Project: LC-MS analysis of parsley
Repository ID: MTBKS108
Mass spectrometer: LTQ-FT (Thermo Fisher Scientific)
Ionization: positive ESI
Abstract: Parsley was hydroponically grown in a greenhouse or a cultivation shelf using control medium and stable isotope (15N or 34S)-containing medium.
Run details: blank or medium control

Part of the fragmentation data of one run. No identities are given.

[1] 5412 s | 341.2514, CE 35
305.3659 80
323.2587 999

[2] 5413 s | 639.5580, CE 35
371.4264 125
387.4047 88
389.3896 588
406.8876 278
483.5145 91
598.0969 231
611.5054 268
621.5168 999
622.4793 120
630.4776 83

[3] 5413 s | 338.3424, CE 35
110.8610 60
135.0109 57
149.0951 79
177.1338 88
184.0926 62
212.2647 66
226.1783 61
240.2270 66
321.2750 999
322.3406 893

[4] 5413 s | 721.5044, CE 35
453.2056 430
549.4581 448
587.2097 594
661.5274 627
675.0565 472
678.1555 826
680.2490 309
685.7646 415
702.9177 999
703.6877 388

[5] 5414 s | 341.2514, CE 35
109.0355 45
307.3356 51
325.3235 999

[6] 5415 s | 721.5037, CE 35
309.3229 170
489.7052 114
494.5817 142
531.3704 127
566.9134 128
688.3829 134
702.0060 186
702.8101 999
703.6888 226
712.5289 134

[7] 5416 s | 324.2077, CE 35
268.1727 999

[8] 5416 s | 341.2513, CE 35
325.3517 999

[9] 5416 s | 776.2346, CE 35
255.8770 301
281.1294 440
355.0002 392
445.1465 523
502.8321 679
606.6585 449
676.7704 506
729.4642 325
740.7065 999
757.4593 826

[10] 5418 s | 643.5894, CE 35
247.0755 206
284.1248 239
335.3408 607
342.3330 196
490.8149 219
597.2648 314
625.1495 999
625.9336 970
627.0518 336
634.5655 271

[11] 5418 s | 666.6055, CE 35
280.8010 427
398.0336 348
465.4675 290
618.6702 252
625.6971 424
630.6668 255
642.6880 252
648.4171 410
649.3651 999
657.1813 295

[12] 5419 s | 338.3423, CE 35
149.0855 50
163.1332 46
169.9781 46
177.1484 41
226.2623 41
240.2521 70
254.3043 71
268.3133 57
282.3128 49
321.3078 999

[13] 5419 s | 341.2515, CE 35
324.3083 175
325.3417 999

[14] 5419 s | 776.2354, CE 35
267.1123 376
371.1917 538
481.4788 326
503.1345 999
518.6954 564
730.6929 452
733.9210 338
740.6437 885
757.6933 375
767.6008 377

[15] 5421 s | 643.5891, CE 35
336.0578 164
371.1537 163
411.3329 176
485.9142 212
545.6288 187
572.9910 163
579.2180 200
606.6340 188
607.7270 275
625.4774 999

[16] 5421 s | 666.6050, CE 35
308.9830 492
475.8088 491
484.1349 328
580.7233 414
606.2502 452
611.7261 329
625.4721 437
634.8253 410
649.0634 999
657.3629 329

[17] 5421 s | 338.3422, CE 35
135.0639 43
149.1342 68
163.1100 60
177.1539 42
212.2556 49
226.2528 50
254.3214 63
268.2931 49
282.3305 47
321.3482 999

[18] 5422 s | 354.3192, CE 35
295.3053 55
313.2095 999
331.0347 570

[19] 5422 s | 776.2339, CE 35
281.0359 861
297.0300 480
371.2017 236
428.9257 730
661.2367 177
714.8691 229
740.7813 999
755.4435 210
757.6220 739
758.6925 193

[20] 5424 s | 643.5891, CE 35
347.6849 405
371.0515 528
495.1747 336
555.2888 310
580.2140 287
599.6318 409
607.9484 962
615.1052 596
625.5499 999
631.0379 287

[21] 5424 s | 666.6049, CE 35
388.4444 705
437.3857 996
478.5739 673
497.3209 754
499.1564 723
558.2229 707
595.1772 748
630.2444 832
639.2172 624
648.7532 999

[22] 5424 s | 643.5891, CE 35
339.2802 203
403.3517 190
462.8058 231
502.8137 181
523.2182 230
603.0092 636
607.7215 270
626.3408 999
627.1398 263
627.7516 216

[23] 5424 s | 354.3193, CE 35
295.2979 68
313.2225 999
331.0084 595
336.2625 75

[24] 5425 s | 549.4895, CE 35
239.2368 586
296.1542 333
447.1761 115
451.5007 157
475.2693 122
519.3088 215
530.5742 396
531.3342 999
532.3345 295
541.0609 125

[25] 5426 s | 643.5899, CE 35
336.3333 402
516.4823 350
521.4694 171
577.8032 181
603.1656 582
609.2018 202
620.8467 143
626.0200 999
627.0107 161
635.4672 143

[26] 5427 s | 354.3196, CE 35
295.2500 77
313.2703 999
331.1076 476
336.3207 108

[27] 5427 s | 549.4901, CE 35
239.0725 227
297.9443 211
310.1850 358
493.0635 181
503.4326 194
513.3137 182
523.1611 158
530.7195 349
531.3978 999
532.5332 171

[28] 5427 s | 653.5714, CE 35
323.2762 46
383.4353 143
389.3543 82
400.6902 66
593.3400 50
599.7662 72
607.3874 42
635.0963 340
635.7485 999
645.3077 58

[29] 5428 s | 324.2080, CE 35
212.1664 41
268.1419 999

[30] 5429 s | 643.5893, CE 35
323.3136 304
335.9249 582
338.1629 302
414.4239 284
583.6037 226
595.1854 790
599.7266 768
600.7141 524
626.0648 785
626.9119 999

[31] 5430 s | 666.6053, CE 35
411.4321 195
451.3326 185
461.1401 175
465.3905 330
569.5746 242
621.6760 168
644.5862 167
649.0185 346
649.6257 999
650.3863 348

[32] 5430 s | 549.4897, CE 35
239.1495 641
296.3351 245
312.7809 303
462.3677 163
503.4200 282
508.2055 296
521.6271 406
526.9857 215
530.6133 238
531.3503 999

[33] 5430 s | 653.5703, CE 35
265.2695 57
383.4384 163
389.2805 60
401.2300 83
406.9661 68
635.1033 177
635.7241 999

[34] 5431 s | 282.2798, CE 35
135.1204 65
141.9905 61
149.1290 95
151.0903 59
163.1324 72
177.1056 58
191.1764 57
198.1364 56
247.1484 840
265.2201 999

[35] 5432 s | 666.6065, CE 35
337.2404 84
379.4170 69
405.2757 69
552.9958 75
605.3328 74
607.5820 90
624.1658 103
629.5416 78
649.4305 999
657.9453 74

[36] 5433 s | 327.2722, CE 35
129.0200 55
143.0551 51
214.1830 47
226.9932 64
228.0822 52
248.9930 56
250.2686 69
282.2764 52
309.2487 479
310.2166 999

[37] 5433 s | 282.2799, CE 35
94.9761 51
109.0219 55
128.0932 56
135.0661 95
148.9589 75
163.0660 104
198.1874 51
212.1555 68
247.2444 948
265.2522 999

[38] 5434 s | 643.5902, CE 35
329.6638 184
505.9038 381
531.3417 195
588.8032 228
597.0374 354
599.3674 241
604.3453 515
609.5378 287
627.3568 999
628.2083 472

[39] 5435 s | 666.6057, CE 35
381.3723 115
386.4140 140
436.2508 155
467.2316 130
493.8412 123
539.1412 115
623.3026 118
625.4146 153
649.6245 999
659.3129 183

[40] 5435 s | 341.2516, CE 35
121.0936 42
173.1002 48
305.1556 57
323.3563 999

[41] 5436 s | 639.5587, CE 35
203.2410 106
369.4229 109
387.3647 271
389.4125 737
406.7379 367
575.2911 109
593.5692 120
603.5587 109
611.5327 236
621.5471 999

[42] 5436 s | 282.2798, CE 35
127.8816 47
134.9995 63
149.0658 96
156.1579 62
163.0387 58
170.1337 56
177.0892 57
191.1467 50
247.2575 860
265.2496 999

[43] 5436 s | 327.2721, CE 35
129.0494 46
213.1909 49
214.0392 49
228.0773 61
249.2529 49
250.1707 87
282.2853 56
292.2949 43
309.2211 369
310.2397 999

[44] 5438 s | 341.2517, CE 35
172.9534 41
247.1914 48
305.3538 71
323.2599 999

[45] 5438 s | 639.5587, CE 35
371.4021 101
387.2137 217
389.2999 650
406.7485 98
581.8173 100
592.8432 101
598.2884 81
611.6921 194
621.3941 999
622.1963 99

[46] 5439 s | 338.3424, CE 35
135.0292 48
149.1475 60
163.1105 50
177.2085 47
195.1330 53
197.9784 51
213.1969 46
240.2033 51
303.3040 545
321.2788 999

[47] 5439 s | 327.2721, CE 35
128.9187 49
143.0527 44
214.1835 51
227.1753 69
250.1724 58
281.2105 57
282.3386 55
291.2797 52
309.2801 431
310.2368 999

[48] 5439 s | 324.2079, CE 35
268.1229 999

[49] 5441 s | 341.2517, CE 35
173.0536 41
247.2686 40
323.2593 999

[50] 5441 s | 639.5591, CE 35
204.9261 88
371.2777 267
387.4669 196
389.2547 999
390.4010 85
406.4579 220
595.1762 91
611.9006 146
620.9650 341
621.6819 784

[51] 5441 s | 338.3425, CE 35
149.1520 55
163.1279 72
177.2212 56
212.2492 54
226.2591 80
240.1968 62
254.3071 67
303.3352 596
321.2980 999
322.3813 583

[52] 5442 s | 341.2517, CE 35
307.1111 54
325.3894 999

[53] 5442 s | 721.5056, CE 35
579.6291 505
658.9171 435
661.8336 541
675.8819 763
677.5163 720
698.1423 800
702.0486 999
702.8836 646
703.7381 467
712.0656 829

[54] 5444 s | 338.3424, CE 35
148.9998 60
212.2169 47
226.2697 54
240.2636 62
254.2224 71
268.1965 62
282.3508 44
303.3204 676
321.2187 999

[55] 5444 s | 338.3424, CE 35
149.1374 112
163.0693 72
170.1160 49
226.2028 62
240.2060 51
254.3030 84
269.3018 53
304.3413 565
321.3291 999
322.3483 813

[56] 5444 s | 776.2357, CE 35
281.1156 341
340.8960 246
370.9600 287
445.0858 287
503.0822 484
617.0679 300
740.7695 792
757.5018 749
758.3745 999
759.0950 275

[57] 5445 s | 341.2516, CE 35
307.2921 49
324.3937 262
325.3051 999

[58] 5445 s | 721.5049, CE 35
397.4465 257
575.2645 185
619.2034 239
622.5942 203
623.9837 446
636.2055 203
658.3428 409
661.7863 203
702.6620 515
703.3539 999

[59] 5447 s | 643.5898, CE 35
371.2007 288
372.0852 450
392.1666 287
565.0139 428
607.8633 491
611.9423 387
621.3995 367
624.9908 814
625.8430 999
626.4656 385

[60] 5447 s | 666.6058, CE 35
308.2639 170
416.9841 138
537.1647 208
592.2061 138
602.4717 138
607.6864 239
620.7732 161
634.7913 183
648.3822 999
649.3314 147

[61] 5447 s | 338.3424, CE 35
135.0967 50
149.0755 60
177.1706 50
212.1932 62
226.2257 58
240.2264 65
254.1924 59
268.2478 53
303.3242 715
321.2384 999

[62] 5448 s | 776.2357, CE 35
281.1009 816
341.0576 319
355.1346 500
429.0082 578
445.1102 424
502.9708 999
713.6531 328
740.2905 658
757.3268 597
758.3095 504

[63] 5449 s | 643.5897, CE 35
555.0992 289
566.5391 366
576.2647 270
579.4263 731
600.2206 308
602.1077 480
621.6429 520
625.4344 999
626.8910 387
634.1599 692

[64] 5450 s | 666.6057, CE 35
295.1345 191
442.2553 191
484.2747 278
525.7746 217
564.6964 204
643.1055 380
648.1259 999
648.7566 451
649.4714 631
657.4034 270

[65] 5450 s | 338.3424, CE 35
135.0487 44
149.0765 67
163.1140 52
198.2383 44
226.2556 53
254.2631 60
268.3156 53
303.3141 680
321.2322 999

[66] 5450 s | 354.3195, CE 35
295.3262 67
313.2812 999
326.3821 149
331.1262 490
336.3749 90

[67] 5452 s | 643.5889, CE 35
298.1980 90
342.0932 68
425.4903 68
463.1168 79
466.3732 118
527.7205 70
545.3004 84
597.0227 135
625.3371 999
626.4098 281

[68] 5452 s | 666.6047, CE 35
457.3256 169
591.5034 194
592.5482 206
617.7012 337
621.2639 458
624.5668 314
633.7454 208
648.5986 999
650.3345 218
657.5437 386

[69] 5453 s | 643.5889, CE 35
291.2415 326
327.0787 676
372.8788 300
523.0833 775
579.1726 775
584.6193 350
590.5479 349
598.1913 425
626.2037 999
627.3148 874

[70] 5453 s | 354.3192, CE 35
295.2992 77
313.2778 999
331.0062 521
336.2738 81

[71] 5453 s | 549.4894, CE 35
237.0674 275
239.1651 494
435.4492 169
451.4329 120
485.1479 151
496.8873 220
512.9571 126
530.5317 150
531.5068 999
532.7258 126

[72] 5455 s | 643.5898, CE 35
235.1164 175
341.3851 187
371.0536 388
410.3887 588
563.1148 188
577.5504 201
580.9476 254
601.6939 161
626.4360 999
627.4085 524

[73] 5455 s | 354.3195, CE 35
295.1949 81
313.1971 999
326.3784 103
331.1439 474
336.3263 88

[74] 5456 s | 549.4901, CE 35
239.0887 520
298.3548 321
309.2767 201
313.2600 303
437.5162 252
499.3250 252
525.8906 217
530.7374 999
531.6427 704
540.6339 235

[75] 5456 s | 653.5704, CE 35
233.0983 44
383.4346 172
389.3517 57
407.2236 58
635.5963 999
636.4001 41

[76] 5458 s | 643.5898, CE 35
463.0953 327
472.0706 327
577.7675 349
593.3223 513
596.1680 371
603.2381 400
609.6266 349
625.2529 999
626.4103 804
627.2983 892

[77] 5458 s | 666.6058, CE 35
439.4522 298
501.9140 254
523.3005 283
600.9454 284
607.4194 256
618.2082 445
626.5904 363
649.5157 999
650.3858 283
651.5513 358

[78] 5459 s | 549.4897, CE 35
237.2401 284
239.2066 704
473.3846 126
487.4908 225
490.4283 139
503.1921 270
504.5319 304
508.3239 243
530.7125 331
531.5827 999

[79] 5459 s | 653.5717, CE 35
215.0923 61
355.3700 46
383.3300 193
389.4496 54
401.3902 112
439.4068 63
635.0725 305
635.7529 999

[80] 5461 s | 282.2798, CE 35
95.0053 57
110.9489 46
135.0841 90
149.1334 87
151.0988 44
163.1643 84
177.1975 59
226.2278 50
247.1914 812
265.2021 999

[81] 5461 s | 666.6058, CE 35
239.2664 120
310.1471 135
406.8239 127
411.1552 149
464.2361 135
605.7890 206
626.4197 282
631.6696 234
648.7932 615
649.6889 999

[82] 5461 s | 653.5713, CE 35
200.9565 61
383.3923 164
389.2656 82
635.6335 999

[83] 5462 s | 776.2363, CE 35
280.9950 999
283.3083 177
341.1126 638
371.0332 625
429.1472 550
503.0996 814
729.3345 243
740.6525 847
757.4462 540
758.5386 726

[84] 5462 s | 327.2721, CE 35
213.0858 67
227.0958 55
228.1741 46
249.2021 72
250.2567 54
282.3102 91
309.2544 382
310.2243 999

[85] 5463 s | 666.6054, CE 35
255.2277 84
415.2366 138
465.4976 89
523.8795 104
569.2770 99
607.4857 100
621.1729 153
630.8842 99
638.1101 99
649.4974 999

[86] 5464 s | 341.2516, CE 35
121.0263 44
168.9599 44
173.0614 42
187.0969 44
247.2154 43
323.3476 999

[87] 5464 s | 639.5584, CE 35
221.1939 86
228.9504 107
324.1783 64
371.3902 81
387.3096 218
389.2645 821
407.0516 362
611.5767 144
621.4677 999
622.3893 90

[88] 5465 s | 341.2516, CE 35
301.3217 79
307.2287 46
325.2784 999

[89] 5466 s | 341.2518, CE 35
173.0154 40
247.2069 48
323.2856 999

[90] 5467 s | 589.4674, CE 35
219.1749 116
236.9906 60
293.3007 267
331.1475 150
459.4371 126
515.3581 201
533.1638 77
545.3325 999
547.6582 123
571.5041 565

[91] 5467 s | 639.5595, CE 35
233.1696 76
368.9927 64
389.3055 683
406.8382 291
527.1378 58
537.6689 76
593.1996 99
611.7499 195
621.6428 999
622.5675 59

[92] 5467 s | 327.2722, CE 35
129.0139 54
213.0771 58
228.0943 46
249.2162 62
250.2637 71
282.3195 48
292.2643 68
309.2628 395
310.3090 999

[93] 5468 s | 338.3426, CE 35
121.0157 51
135.1320 57
149.0667 51
177.1638 78
240.2231 72
268.2098 62
303.3352 553
304.3179 503
321.2815 999
322.3704 797

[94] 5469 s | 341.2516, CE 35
143.0152 47
173.0246 52
187.0362 42
299.1944 40
305.3494 77
323.3386 999

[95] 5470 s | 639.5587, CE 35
369.1550 238
371.2733 223
387.3962 168
389.2711 559
407.0035 556
448.1494 90
592.8190 119
611.5366 355
616.5026 122
621.6157 999

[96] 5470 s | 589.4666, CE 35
293.2549 203
313.2701 256
331.0909 147
459.2896 224
477.0206 110
515.3964 187
545.3524 999
547.6120 103
571.0002 175
571.6155 515

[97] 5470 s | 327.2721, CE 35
110.9052 47
122.9871 53
128.9660 72
142.9093 68
155.0664 49
213.1067 57
250.2664 75
282.2988 63
309.2374 709
310.3103 999

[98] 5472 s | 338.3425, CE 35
135.0517 41
149.0905 71
184.1875 46
212.2388 54
226.2302 68
240.2967 67
268.3308 45
282.3538 45
303.3253 657
321.2452 999

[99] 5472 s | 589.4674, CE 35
219.1292 206
293.1685 259
313.2325 141
331.1652 89
459.5151 173
477.1165 94
515.3621 201
545.3790 999
547.6581 153
571.5633 474

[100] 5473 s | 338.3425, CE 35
109.1004 56
135.1354 62
149.1293 83
162.9920 85
212.2070 56
254.2851 80
268.1774 61
303.3310 706
321.2545 999
322.3652 732

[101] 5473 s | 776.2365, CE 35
281.2010 999
371.0204 631
446.1117 345
503.2388 366
504.1128 765
717.4982 334
740.5493 618
741.5947 680
759.0628 649
759.7553 303

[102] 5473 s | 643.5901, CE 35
389.3226 316
406.3646 241
414.8859 316
506.0480 259
547.3609 204
599.0921 999
603.1119 242
621.9557 297
626.5775 317
627.4962 204

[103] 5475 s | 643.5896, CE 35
335.4161 213
408.9918 214
462.6808 128
469.3795 120
503.1412 349
520.3008 121
523.4959 160
601.9957 440
625.2257 999
626.4280 215

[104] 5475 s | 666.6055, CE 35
336.3445 285
477.3199 364
521.3516 419
581.3491 363
621.5026 398
625.3788 416
647.9189 610
648.6774 999
649.3143 627
650.2786 400

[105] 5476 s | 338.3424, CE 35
135.0658 56
149.1139 81
163.1554 65
212.2172 65
226.2357 52
240.2838 82
268.3181 63
282.3044 54
303.3108 805
321.3932 999

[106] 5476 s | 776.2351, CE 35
281.2112 320
430.2106 200
446.1434 177
493.3840 185
503.0581 658
504.2004 217
740.6694 647
741.7559 224
758.2834 432
759.3904 999

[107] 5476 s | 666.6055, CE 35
256.2365 193
459.0861 226
466.2415 124
468.9023 191
550.6244 200
583.0698 178
607.7944 133
632.7016 167
650.5874 999
651.3934 190

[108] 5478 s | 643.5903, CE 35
373.0522 245
430.0623 344
518.5704 312
524.6013 213
583.6301 361
585.7218 327
586.6312 212
597.0381 701
613.8525 262
625.5711 999

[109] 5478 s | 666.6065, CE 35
242.0595 254
270.2817 158
599.4893 443
608.4439 147
617.4092 191
620.6473 253
638.0585 327
648.5193 999
649.4653 449
656.9819 338

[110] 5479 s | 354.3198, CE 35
295.2516 71
313.2137 999
331.0461 517
336.2704 91

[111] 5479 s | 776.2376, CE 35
265.1668 319
281.1191 330
354.9401 357
371.0368 352
504.1702 250
604.0188 312
693.7055 329
740.7865 479
758.4016 786
759.4280 999

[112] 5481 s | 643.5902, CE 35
207.0542 330
484.6907 999
576.1223 353
597.5390 442
602.1142 951
607.5140 529
608.2763 438
611.9339 751
625.6445 837
634.7036 398

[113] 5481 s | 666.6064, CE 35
303.7214 100
503.2971 223
509.3157 79
517.2432 111
547.8443 153
620.2764 127
635.2182 143
638.9999 90
648.7524 999
649.6119 168

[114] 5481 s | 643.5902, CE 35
335.4098 284
505.3894 281
577.5794 235
584.3564 393
593.4291 330
598.4576 297
603.0311 563
613.1896 455
626.3843 999
627.4394 247

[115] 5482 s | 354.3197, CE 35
295.1743 55
313.2705 999
331.1729 459
336.3643 87

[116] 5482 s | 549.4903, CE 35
178.9856 182
239.0918 228
296.3521 299
378.2741 206
415.3704 205
482.3726 331
503.2042 556
531.3237 999
532.4745 457
533.4482 273

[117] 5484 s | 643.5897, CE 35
431.2598 232
458.4807 214
538.5324 232
557.5917 206
601.5592 143
609.4194 312
611.5389 143
626.3172 749
627.1530 999
630.1215 151

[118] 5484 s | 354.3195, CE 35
295.2003 69
313.2043 999
331.1475 551
336.3041 111
